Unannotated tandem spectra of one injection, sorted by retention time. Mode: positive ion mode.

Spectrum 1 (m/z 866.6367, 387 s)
Product m/z | RelativeIntensity
----- | -----
184.074 | 12
808.581 | 100
866.633 | 17

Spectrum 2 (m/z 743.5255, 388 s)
Product m/z | RelativeIntensity
----- | -----
125.001 | 3
184.073 | 100
185.075 | 3
313.273 | 4
314.276 | 4
599.499 | 3
600.506 | 13
601.516 | 14
602.508 | 72
725.589 | 2
743.517 | 33

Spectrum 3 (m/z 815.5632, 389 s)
Product m/z | RelativeIntensity
----- | -----
184.074 | 29
185.078 | 3
186.075 | 2
195.040 | 2
214.087 | 2
219.176 | 6
478.330 | 3
502.309 | 2
502.346 | 4
504.338 | 7
526.333 | 3
528.329 | 4
528.362 | 2
552.348 | 3
575.506 | 11
625.520 | 2
630.548 | 4
630.570 | 2
632.520 | 1
674.435 | 4
687.440 | 3
712.456 | 10
716.502 | 5
716.541 | 7
742.479 | 3
755.485 | 6
756.501 | 6
757.538 | 6
784.587 | 3
785.571 | 2
797.618 | 2
807.563 | 2
808.592 | 5
812.952 | 3
812.981 | 2
815.559 | 100

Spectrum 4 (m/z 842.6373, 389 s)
Product m/z | RelativeIntensity
----- | -----
184.074 | 13
784.581 | 100
842.633 | 15

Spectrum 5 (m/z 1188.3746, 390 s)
Product m/z | RelativeIntensity
----- | -----
184.073 | 10
772.592 | 3
773.588 | 3
784.581 | 100
785.584 | 35
786.588 | 8
806.562 | 30
807.564 | 27
808.581 | 48
809.580 | 6

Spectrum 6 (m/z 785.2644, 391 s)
Product m/z | RelativeIntensity
----- | -----
86.098 | 4
125.001 | 10
184.074 | 100
184.851 | 4
184.964 | 5
185.076 | 24
496.338 | 3
497.342 | 2
782.072 | 2
783.071 | 12

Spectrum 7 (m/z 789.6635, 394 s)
Product m/z | RelativeIntensity
----- | -----
184.073 | 37
185.077 | 4
186.079 | 5
606.494 | 10
729.486 | 4
730.481 | 45
731.602 | 100
772.576 | 6
784.582 | 15

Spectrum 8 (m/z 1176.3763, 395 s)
Product m/z | RelativeIntensity
----- | -----
184.074 | 8
742.569 | 2
758.571 | 7
759.567 | 5
766.570 | 17
767.576 | 16
768.581 | 5
784.581 | 100
785.586 | 24
786.591 | 6
808.580 | 8
809.584 | 8
810.593 | 6

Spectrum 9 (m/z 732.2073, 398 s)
Product m/z | RelativeIntensity
----- | -----
125.000 | 4
184.074 | 100
185.077 | 17
714.595 | 4
730.258 | 3

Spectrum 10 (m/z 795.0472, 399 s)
Product m/z | RelativeIntensity
----- | -----
86.097 | 2
125.001 | 4
184.074 | 100
185.076 | 20
186.079 | 8
589.513 | 2
611.498 | 9
735.476 | 3
735.503 | 4
735.551 | 3
736.571 | 48
737.586 | 3
760.576 | 4
761.591 | 5
784.587 | 2
785.591 | 2
786.581 | 3
787.591 | 2
795.053 | 12

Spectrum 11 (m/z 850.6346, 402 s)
Product m/z | RelativeIntensity
----- | -----
184.074 | 18
610.520 | 2
751.527 | 2
761.597 | 5
762.578 | 8
763.555 | 4
763.591 | 17
763.621 | 6
763.648 | 4
790.502 | 3
792.585 | 100

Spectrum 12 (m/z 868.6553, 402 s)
Product m/z | RelativeIntensity
----- | -----
184.073 | 10
810.595 | 100
868.643 | 17

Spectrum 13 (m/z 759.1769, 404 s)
Product m/z | RelativeIntensity
----- | -----
125.000 | 3
184.073 | 100
185.076 | 14

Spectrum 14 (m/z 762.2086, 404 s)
Product m/z | RelativeIntensity
----- | -----
86.098 | 3
125.000 | 7
184.073 | 100
185.076 | 36
186.077 | 11
759.139 | 3
760.140 | 5

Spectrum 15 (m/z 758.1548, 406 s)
Product m/z | RelativeIntensity
----- | -----
125.000 | 2
184.074 | 100
185.076 | 4
756.142 | 3

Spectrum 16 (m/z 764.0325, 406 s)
Product m/z | RelativeIntensity
----- | -----
86.098 | 2
125.001 | 4
184.074 | 100
185.077 | 42
186.078 | 32
187.080 | 4
579.532 | 4
761.140 | 2

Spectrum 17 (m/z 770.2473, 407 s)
Product m/z | RelativeIntensity
----- | -----
184.074 | 65
185.076 | 6
760.582 | 63
761.585 | 100
762.588 | 63
763.595 | 5

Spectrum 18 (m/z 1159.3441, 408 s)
Product m/z | RelativeIntensity
----- | -----
184.074 | 4
504.341 | 1
760.582 | 32
761.581 | 44
762.588 | 30
763.591 | 10
764.591 | 1
779.556 | 2
780.059 | 1
782.568 | 3
795.603 | 1
798.535 | 1
798.591 | 2
1080.792 | 1
1159.343 | 100

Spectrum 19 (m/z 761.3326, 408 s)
Product m/z | RelativeIntensity
----- | -----
86.098 | 4
125.000 | 9
184.073 | 100
184.850 | 3
184.963 | 6
185.076 | 30
496.337 | 3
497.340 | 3
578.520 | 2
759.147 | 13

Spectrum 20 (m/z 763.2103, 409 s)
Product m/z | RelativeIntensity
----- | -----
124.999 | 4
184.074 | 100
185.076 | 36
186.078 | 21
748.588 | 3
760.583 | 3
761.143 | 3

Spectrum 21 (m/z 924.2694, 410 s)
Product m/z | RelativeIntensity
----- | -----
184.073 | 3
207.028 | 1
223.057 | 1
223.071 | 1
267.000 | 3
281.051 | 4
285.004 | 2
297.079 | 1
297.097 | 1
299.053 | 1
341.015 | 7
355.071 | 22
371.102 | 23
415.027 | 1
415.047 | 1
429.087 | 18
445.121 | 14
503.094 | 1
503.124 | 1
519.129 | 2
577.104 | 1
578.531 | 1
651.138 | 1
667.186 | 1
782.536 | 1
782.590 | 1
792.659 | 1
794.594 | 1
836.597 | 1
836.635 | 1
837.627 | 1
864.521 | 1
889.187 | 2
889.233 | 10
890.640 | 1
924.267 | 100

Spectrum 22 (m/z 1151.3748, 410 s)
Product m/z | RelativeIntensity
----- | -----
184.072 | 7
723.479 | 7
748.585 | 8
756.595 | 2
760.585 | 95
761.583 | 20
762.584 | 3
774.591 | 4
782.564 | 100
783.559 | 11
783.588 | 5
784.573 | 2
786.594 | 7

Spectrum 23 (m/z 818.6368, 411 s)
Product m/z | RelativeIntensity
----- | -----
184.073 | 21
760.582 | 100
810.595 | 6

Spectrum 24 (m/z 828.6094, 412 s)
Product m/z | RelativeIntensity
----- | -----
184.073 | 17
770.600 | 22
810.594 | 1
811.604 | 1
828.608 | 100

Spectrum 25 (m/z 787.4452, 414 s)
Product m/z | RelativeIntensity
----- | -----
86.098 | 4
125.001 | 9
166.063 | 2
184.074 | 100
184.851 | 4
184.963 | 7
185.076 | 33
524.365 | 3
525.372 | 5
604.535 | 3
785.076 | 20

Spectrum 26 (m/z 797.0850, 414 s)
Product m/z | RelativeIntensity
----- | -----
146.981 | 2
184.072 | 79
185.075 | 13
186.078 | 6
506.371 | 2
603.529 | 3
607.567 | 25
608.560 | 19
625.486 | 4
625.526 | 6
655.530 | 2
749.500 | 11
749.541 | 2
760.585 | 5
761.594 | 2
782.550 | 5
783.559 | 2
784.105 | 2
786.593 | 95
787.598 | 77
788.601 | 100
789.604 | 59
790.614 | 27

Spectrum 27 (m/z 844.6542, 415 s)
Product m/z | RelativeIntensity
----- | -----
184.073 | 13
786.595 | 100
844.648 | 15

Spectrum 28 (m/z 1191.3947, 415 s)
Product m/z | RelativeIntensity
----- | -----
184.073 | 8
786.595 | 100
787.597 | 20
788.598 | 3
808.573 | 15
809.574 | 14
810.594 | 51
811.599 | 6
1191.381 | 7

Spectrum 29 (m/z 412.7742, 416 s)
Product m/z | RelativeIntensity
----- | -----
86.097 | 2
124.997 | 4
163.017 | 3
221.095 | 2
318.176 | 3
319.194 | 100
321.214 | 4
323.225 | 10
337.204 | 9
341.237 | 2
412.775 | 21

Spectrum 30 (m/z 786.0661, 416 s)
Product m/z | RelativeIntensity
----- | -----
86.098 | 4
125.000 | 10
166.063 | 2
184.073 | 100
184.850 | 4
184.963 | 8
185.069 | 4
185.169 | 4
502.328 | 3
506.357 | 2
524.369 | 8
603.531 | 4
784.079 | 19

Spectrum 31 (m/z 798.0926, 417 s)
Product m/z | RelativeIntensity
----- | -----
184.073 | 41
185.080 | 4
502.335 | 2
603.525 | 3
608.575 | 2
625.515 | 11
626.519 | 8
749.503 | 12
750.515 | 10
786.593 | 100
787.599 | 80
788.613 | 5
789.608 | 3
798.086 | 11

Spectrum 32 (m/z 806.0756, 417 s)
Product m/z | RelativeIntensity
----- | -----
125.001 | 1
184.073 | 12
185.082 | 1
319.195 | 1
362.177 | 1
447.287 | 1
502.249 | 2
502.330 | 14
503.331 | 5
504.319 | 1
504.338 | 1
504.819 | 1
506.294 | 2
506.364 | 11
507.359 | 7
603.535 | 6
604.550 | 3
651.542 | 2
663.445 | 3
663.935 | 5
663.966 | 1
664.243 | 1
665.940 | 1
748.566 | 1
765.481 | 2
784.590 | 3
786.591 | 8
786.639 | 1
787.610 | 3
806.073 | 100

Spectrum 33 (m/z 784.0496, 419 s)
Product m/z | RelativeIntensity
----- | -----
125.001 | 3
184.072 | 100
185.075 | 7
758.568 | 2
780.559 | 2

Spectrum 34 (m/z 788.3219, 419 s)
Product m/z | RelativeIntensity
----- | -----
86.098 | 3
125.000 | 5
184.073 | 100
185.076 | 42
186.078 | 18
786.077 | 10

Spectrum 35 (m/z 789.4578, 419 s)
Product m/z | RelativeIntensity
----- | -----
124.999 | 3
184.073 | 100
185.077 | 42
186.078 | 29
187.080 | 4
786.597 | 3
787.080 | 6
787.603 | 2

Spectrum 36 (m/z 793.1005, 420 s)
Product m/z | RelativeIntensity
----- | -----
184.073 | 25
478.332 | 2
502.325 | 3
506.353 | 3
608.570 | 3
651.531 | 75
652.538 | 100
733.519 | 4
734.570 | 4
735.597 | 2
774.611 | 3
776.617 | 3
782.536 | 3
782.572 | 8
782.601 | 7
783.574 | 2
786.605 | 24
787.573 | 3
787.599 | 7

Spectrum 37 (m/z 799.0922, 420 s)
Product m/z | RelativeIntensity
----- | -----
124.999 | 4
184.073 | 100
185.075 | 13
186.079 | 5
502.329 | 2
503.325 | 2
603.540 | 4
615.521 | 3
625.519 | 3
626.508 | 5
627.526 | 2
627.543 | 3
750.497 | 3
750.525 | 6
751.505 | 5
752.516 | 6
760.587 | 2
786.599 | 39
787.605 | 58
788.607 | 43
789.615 | 18
794.609 | 16
799.083 | 11

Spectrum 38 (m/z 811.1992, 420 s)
Product m/z | RelativeIntensity
----- | -----
124.999 | 4
184.074 | 100
185.076 | 12
809.002 | 4

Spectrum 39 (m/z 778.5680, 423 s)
Product m/z | RelativeIntensity
----- | -----
184.073 | 18
637.552 | 16
720.586 | 100

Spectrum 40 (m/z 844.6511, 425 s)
Product m/z | RelativeIntensity
----- | -----
184.073 | 12
786.596 | 100
844.649 | 16

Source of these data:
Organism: Homo sapiens
Time: baseline before first ECT
Material: blood plasma
Method: QTOF positive mode
Treatment: electroconvulsive therapy
Clinical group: treatment-resistant depression
Dataset: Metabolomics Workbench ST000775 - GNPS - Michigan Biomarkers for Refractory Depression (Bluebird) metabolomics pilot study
